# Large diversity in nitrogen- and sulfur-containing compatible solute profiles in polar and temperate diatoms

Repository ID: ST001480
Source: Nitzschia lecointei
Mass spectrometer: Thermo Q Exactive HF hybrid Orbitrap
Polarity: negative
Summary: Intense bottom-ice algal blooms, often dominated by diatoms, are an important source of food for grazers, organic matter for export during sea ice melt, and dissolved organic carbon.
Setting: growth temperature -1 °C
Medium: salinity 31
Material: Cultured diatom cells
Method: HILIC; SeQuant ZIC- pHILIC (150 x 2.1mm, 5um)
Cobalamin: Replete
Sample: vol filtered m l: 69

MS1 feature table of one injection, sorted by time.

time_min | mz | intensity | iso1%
7.66 | 144.056 | 2.8e5 | -
7.66 | 186.078 | 2.7e5 | -
7.66 | 198.078 | 1.6e5 | -
7.67 | 164.034 | 1.8e5 | -
7.67 | 141.001 | 1.4e5 | -
7.67 | 136.876 | 8.0e4 | -
7.69 | 196.028 | 1.3e5 | -
7.69 | 507.044 | 9.2e4 | -
7.70 | 168.836 | 1.1e5 | -
7.70 | 115.039 | 9.7e4 | -
7.70 | 161.045 | 8.0e4 | -
7.72 | 61.026 | 2.1e5 | -
7.72 | 96.008 | 1.2e5 | -
7.75 | 135.894 | 5.4e5 | -
7.75 | 145.051 | 5.3e5 | -
7.75 | 82.040 | 5.1e5 | -
7.75 | 131.035 | 5.1e5 | -
7.75 | 92.024 | 4.6e5 | -
7.75 | 65.013 | 4.0e5 | -
7.75 | 120.056 | 3.9e5 | -
7.75 | 148.051 | 3.8e5 | -
7.75 | 136.051 | 3.0e5 | -
7.75 | 175.062 | 2.2e5 | -
7.75 | 147.067 | 2.2e5 | -
7.75 | 138.066 | 1.6e5 | -
7.75 | 88.003 | 1.2e5 | -
7.76 | 61.017 | 5.3e5 | -
7.76 | 131.083 | 1.7e5 | -
7.76 | 84.008 | 1.2e5 | -
7.76 | 354.006 | 1.0e5 | -
7.78 | 60.958 | 1.8e5 | -
7.78 | 132.899 | 1.7e5 | -
7.79 | 60.869 | 3.5e5 | -
7.79 | 61.115 | 3.4e5 | -
7.79 | 430.086 | 2.3e5 | -
7.79 | 154.899 | 7.1e4 | -
7.81 | 169.833 | 4.9e5 | -
7.81 | 165.019 | 2.7e5 | -
7.81 | 96.976 | 1.3e5 | -
7.81 | 137.891 | 9.6e4 | -
